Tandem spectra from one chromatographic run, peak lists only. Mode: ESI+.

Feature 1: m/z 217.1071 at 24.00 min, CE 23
m/z (Th) = 217.107,52.927
Relative intensity = 100,21

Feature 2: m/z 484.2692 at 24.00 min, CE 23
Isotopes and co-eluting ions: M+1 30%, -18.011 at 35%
m/z (Th) = 202.066,484.276,237.779,57.926,203.872,263.324,56.063,155.069
Relative intensity = 100,95,76,73,62,60,59,59

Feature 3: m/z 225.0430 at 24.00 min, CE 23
m/z (Th) = 225.043,75.099,138.131
Relative intensity = 100,32,26

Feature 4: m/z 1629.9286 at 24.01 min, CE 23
m/z (Th) = 1447.959,453.532,1231.026,1323.251,228.534,169.219,174.922,333.820,340.005,431.828
Relative intensity = 100,99,98,94,90,87,83,82,80,75

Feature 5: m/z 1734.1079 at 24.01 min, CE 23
m/z (Th) = 536.312,410.717,728.427,209.952,278.279,189.864,184.696
Relative intensity = 100,90,88,88,85,83,77

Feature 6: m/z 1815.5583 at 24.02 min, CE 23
m/z (Th) = 1186.951,1645.219,1588.835,717.798,976.795,932.054,1149.540,747.942,879.358,717.890,702.335,150.739,550.391
Relative intensity = 100,99,96,95,95,90,90,86,85,82,81,76,73

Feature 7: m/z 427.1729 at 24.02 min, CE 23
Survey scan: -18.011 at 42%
m/z (Th) = 427.172,202.066,244.774,64.929,159.913,219.078
Relative intensity = 100,21,15,13,13,13

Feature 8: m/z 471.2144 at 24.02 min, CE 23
m/z (Th) = 471.214,68.006,199.906,78.945
Relative intensity = 100,32,27,26

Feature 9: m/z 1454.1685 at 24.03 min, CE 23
m/z (Th) = 202.066,809.653,286.280,228.934,457.658,487.810,731.533,556.148,1163.636,558.798
Relative intensity = 100,86,83,80,77,77,76,75,73,70

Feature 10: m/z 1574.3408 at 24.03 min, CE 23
m/z (Th) = 642.834,424.781,337.887,170.970,1500.391,434.827,278.386,362.755
Relative intensity = 100,95,92,92,88,86,85,77

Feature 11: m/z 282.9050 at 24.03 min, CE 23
m/z (Th) = 80.948,174.035,178.051
Relative intensity = 100,91,84

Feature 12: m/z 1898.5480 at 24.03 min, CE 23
m/z (Th) = 1493.050,961.367,293.981,345.906,203.192,486.535,1674.256,169.517,314.179,177.645
Relative intensity = 100,94,93,92,87,86,86,86,78,75

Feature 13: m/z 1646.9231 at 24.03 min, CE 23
m/z (Th) = 1088.262,415.015,552.158,450.323,566.551,172.926
Relative intensity = 100,95,84,83,81,72

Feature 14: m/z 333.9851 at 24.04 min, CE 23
m/z (Th) = 101.905,209.539,256.675,51.552
Relative intensity = 100,86,82,79

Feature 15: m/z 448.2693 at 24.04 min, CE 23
m/z (Th) = 97.897,126.998,392.183,251.852,181.211,323.240
Relative intensity = 100,93,91,91,87,83

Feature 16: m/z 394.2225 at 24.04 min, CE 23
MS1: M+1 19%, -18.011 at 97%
m/z (Th) = 208.241,181.063,283.847,70.876,110.951,67.928
Relative intensity = 100,93,93,88,85,80

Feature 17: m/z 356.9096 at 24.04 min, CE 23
m/z (Th) = 68.070,87.054,337.908,199.855
Relative intensity = 100,99,94,94

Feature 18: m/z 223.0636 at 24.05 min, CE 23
m/z (Th) = 223.064,69.883,72.018,93.038,84.078
Relative intensity = 100,16,15,15,14

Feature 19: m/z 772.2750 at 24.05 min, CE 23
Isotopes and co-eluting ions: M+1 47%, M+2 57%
m/z (Th) = 80.948,467.323,220.264,354.058,287.040
Relative intensity = 100,78,72,70,68

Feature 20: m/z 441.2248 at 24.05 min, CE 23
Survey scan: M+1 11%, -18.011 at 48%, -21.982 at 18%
m/z (Th) = 441.225,412.380,259.244,162.065,102.851,401.675
Relative intensity = 100,5,4,4,4,4

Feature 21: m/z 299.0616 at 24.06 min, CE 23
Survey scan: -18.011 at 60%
m/z (Th) = 55.276,55.278,85.311,60.320,210.591,59.626,116.473,59.024,193.740,96.769,117.969,60.126,87.837
Relative intensity = 100,98,93,88,88,86,85,85,85,83,82,81,80

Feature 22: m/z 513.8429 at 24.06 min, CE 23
m/z (Th) = 446.000,186.834,175.095,145.817,92.993,280.329,70.887,374.124
Relative intensity = 100,90,86,85,83,81,80,80

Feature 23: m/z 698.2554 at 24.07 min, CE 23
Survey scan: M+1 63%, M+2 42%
m/z (Th) = 369.122,295.103,221.084,533.013,427.685,259.797,194.887,110.127,524.916
Relative intensity = 100,67,62,48,46,42,40,40,36

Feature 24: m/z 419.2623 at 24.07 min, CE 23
m/z (Th) = 350.891,146.041,164.896,245.251,396.148,381.853,274.024,180.109,211.807
Relative intensity = 100,94,80,79,79,77,73,72,69

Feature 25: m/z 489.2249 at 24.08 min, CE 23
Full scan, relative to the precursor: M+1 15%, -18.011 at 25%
m/z (Th) = 489.225,450.780,284.745,219.140,169.071,267.158,122.989,113.037
Relative intensity = 100,8,7,7,7,6,6,6

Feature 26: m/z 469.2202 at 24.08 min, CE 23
m/z (Th) = 469.219,122.038,405.036,134.097
Relative intensity = 100,37,35,33

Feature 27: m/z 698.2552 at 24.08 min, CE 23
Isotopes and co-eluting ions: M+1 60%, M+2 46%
m/z (Th) = 79.043,343.125,88.978,492.440,126.111,291.691,97.948
Relative intensity = 100,99,95,95,94,93,90

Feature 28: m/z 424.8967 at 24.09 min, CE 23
m/z (Th) = 133.879,67.033,155.927,203.194,154.044
Relative intensity = 100,99,92,91,86

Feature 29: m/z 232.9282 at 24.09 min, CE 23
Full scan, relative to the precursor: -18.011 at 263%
m/z (Th) = 92.994,74.051,50.041
Relative intensity = 100,91,88

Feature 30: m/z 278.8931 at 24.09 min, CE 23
m/z (Th) = 96.075,158.127
Relative intensity = 100,80

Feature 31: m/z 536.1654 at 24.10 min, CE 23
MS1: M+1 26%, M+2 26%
m/z (Th) = 299.061,415.038,281.053,503.106,254.892,70.896,500.464,233.219,231.942,391.982
Relative intensity = 100,31,27,27,25,25,23,23,22,22

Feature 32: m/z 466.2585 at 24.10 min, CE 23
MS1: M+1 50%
m/z (Th) = 279.791,221.194,352.056,74.989,230.248
Relative intensity = 100,95,95,95,75

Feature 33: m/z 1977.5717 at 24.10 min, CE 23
m/z (Th) = 1242.343,1206.537,945.083,292.583,765.130,545.326,423.984,632.576,768.868,344.532,191.936,991.992,151.479
Relative intensity = 100,99,98,96,94,92,88,86,85,83,83,81,78

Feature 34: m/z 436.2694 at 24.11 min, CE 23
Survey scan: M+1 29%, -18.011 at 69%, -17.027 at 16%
m/z (Th) = 71.411,186.550,135.241,155.773,54.646,81.981
Relative intensity = 100,92,88,86,83,71

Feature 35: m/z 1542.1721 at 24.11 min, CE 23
m/z (Th) = 202.066,523.528,467.786,1144.437,349.516,225.694,172.115,542.820,294.033,216.495
Relative intensity = 100,79,78,78,76,76,75,73,68,63

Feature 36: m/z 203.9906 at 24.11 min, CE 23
m/z (Th) = 203.991,170.937,196.149,104.125,92.887,51.981
Relative intensity = 100,15,14,13,12,12

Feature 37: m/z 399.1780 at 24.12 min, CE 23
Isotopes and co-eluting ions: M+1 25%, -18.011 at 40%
m/z (Th) = 399.178,72.654,183.151,85.546,57.392,364.320,55.156
Relative intensity = 100,3,2,2,2,2,2

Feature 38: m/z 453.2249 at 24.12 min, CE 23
m/z (Th) = 453.224,363.791,288.876,220.214,94.084,57.079,64.005,290.116
Relative intensity = 100,45,40,38,34,32,29,29

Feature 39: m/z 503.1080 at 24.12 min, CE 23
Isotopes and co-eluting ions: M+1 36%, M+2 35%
m/z (Th) = 299.062,415.037,281.050,149.045,113.912,176.102,96.909,481.882,54.951,181.779
Relative intensity = 100,52,32,30,27,26,26,25,24,21

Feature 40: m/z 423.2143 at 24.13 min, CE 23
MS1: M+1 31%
m/z (Th) = 103.015,76.474,76.471,119.520,80.883,110.567,264.541,74.368,205.504,131.487,54.625,84.666,64.428,281.131
Relative intensity = 100,91,87,85,85,82,81,81,79,79,77,75,73,72

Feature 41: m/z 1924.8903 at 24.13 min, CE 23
m/z (Th) = 163.575,979.473,1188.606,197.633,180.445,433.357,379.738,303.919,264.229,368.212,184.286
Relative intensity = 100,97,93,90,86,85,85,80,77,76,75

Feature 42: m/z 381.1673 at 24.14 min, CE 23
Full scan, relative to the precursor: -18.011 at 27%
m/z (Th) = 381.168,222.825,152.037,92.904,112.873,137.150
Relative intensity = 100,9,8,8,7,7

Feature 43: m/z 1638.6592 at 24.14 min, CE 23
m/z (Th) = 1478.719,154.960,596.992,171.279,1200.604,617.005,757.866,323.306,207.157
Relative intensity = 100,96,89,89,88,86,83,83,80

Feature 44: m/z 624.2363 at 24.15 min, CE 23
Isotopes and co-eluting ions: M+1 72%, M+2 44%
m/z (Th) = 295.103,197.834,144.180,239.095,220.909,263.047,490.223
Relative intensity = 100,59,57,56,55,52,52

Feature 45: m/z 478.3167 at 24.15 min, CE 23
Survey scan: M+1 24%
m/z (Th) = 152.112,60.955,72.046,111.103
Relative intensity = 100,93,92,86

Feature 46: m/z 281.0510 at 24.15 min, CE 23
m/z (Th) = 281.051,182.109,233.760,264.856,198.182
Relative intensity = 100,75,69,66,56

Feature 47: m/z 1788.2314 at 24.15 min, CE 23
m/z (Th) = 202.089,1023.624,366.599,404.601,151.374,376.016,643.940,159.719,443.043
Relative intensity = 100,65,56,54,51,51,50,49,48

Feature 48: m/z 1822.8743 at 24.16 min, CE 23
m/z (Th) = 1272.097,404.580,238.080,246.156,667.120,827.233,1147.630,1049.937,736.685,1152.186,177.694,1181.129,355.572
Relative intensity = 100,81,75,75,75,74,73,71,71,70,69,69,65

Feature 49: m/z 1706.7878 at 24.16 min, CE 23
m/z (Th) = 1626.425,270.235,199.618
Relative intensity = 100,77,70

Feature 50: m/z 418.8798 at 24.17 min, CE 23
m/z (Th) = 282.903,350.892,214.007,99.911,404.227,206.795,63.995
Relative intensity = 100,82,64,63,63,59,56

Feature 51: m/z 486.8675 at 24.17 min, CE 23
m/z (Th) = 92.021,88.286,52.544,64.923,91.693,103.123,133.660
Relative intensity = 100,94,91,91,87,85,81

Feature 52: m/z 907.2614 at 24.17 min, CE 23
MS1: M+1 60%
m/z (Th) = 202.089,202.066,823.879,311.280,570.999,222.825,105.893,706.703,429.088,123.033,100.881
Relative intensity = 100,98,63,60,60,59,58,57,56,53,53

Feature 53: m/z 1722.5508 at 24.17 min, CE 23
m/z (Th) = 1656.604,1518.135,642.294,176.413,159.805
Relative intensity = 100,80,80,78,74

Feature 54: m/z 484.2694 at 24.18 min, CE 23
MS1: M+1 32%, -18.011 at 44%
m/z (Th) = 484.274,240.001,94.871,424.009,455.066,256.018,100.939,198.136,188.204,54.079,65.969
Relative intensity = 100,78,77,68,64,64,62,62,60,58,55

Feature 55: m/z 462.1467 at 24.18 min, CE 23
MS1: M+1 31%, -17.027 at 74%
m/z (Th) = 92.466,223.119,117.426,64.867,165.029,251.626,120.136
Relative intensity = 100,88,84,83,81,80,77

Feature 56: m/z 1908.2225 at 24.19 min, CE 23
m/z (Th) = 282.582,206.532,198.819,172.924,385.271
Relative intensity = 100,97,89,88,87

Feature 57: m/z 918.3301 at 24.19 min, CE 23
m/z (Th) = 343.833,526.818,154.140,310.721,116.849
Relative intensity = 100,84,83,75,68

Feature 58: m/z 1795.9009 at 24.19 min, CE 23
m/z (Th) = 434.385,295.406,223.593,430.641,180.414,380.825,211.404
Relative intensity = 100,96,94,85,83,82,81

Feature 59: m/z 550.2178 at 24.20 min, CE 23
m/z (Th) = 250.971,452.674,210.982,532.581,101.873
Relative intensity = 100,83,83,82,76

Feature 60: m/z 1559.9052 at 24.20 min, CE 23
m/z (Th) = 202.089,411.680,167.368,824.060,1223.953,185.206,235.975,232.617
Relative intensity = 100,70,65,65,63,61,60,56

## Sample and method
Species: Homo sapiens
Acquired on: Thermo Orbitrap Exploris 240
Run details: strain: HFF-hTERT fibroblasts; treatment: mock infection; time: 72 hours post infection; material: cultured fibroblast cells; sample source: Primary human fibroblast cells (HFF)
Study: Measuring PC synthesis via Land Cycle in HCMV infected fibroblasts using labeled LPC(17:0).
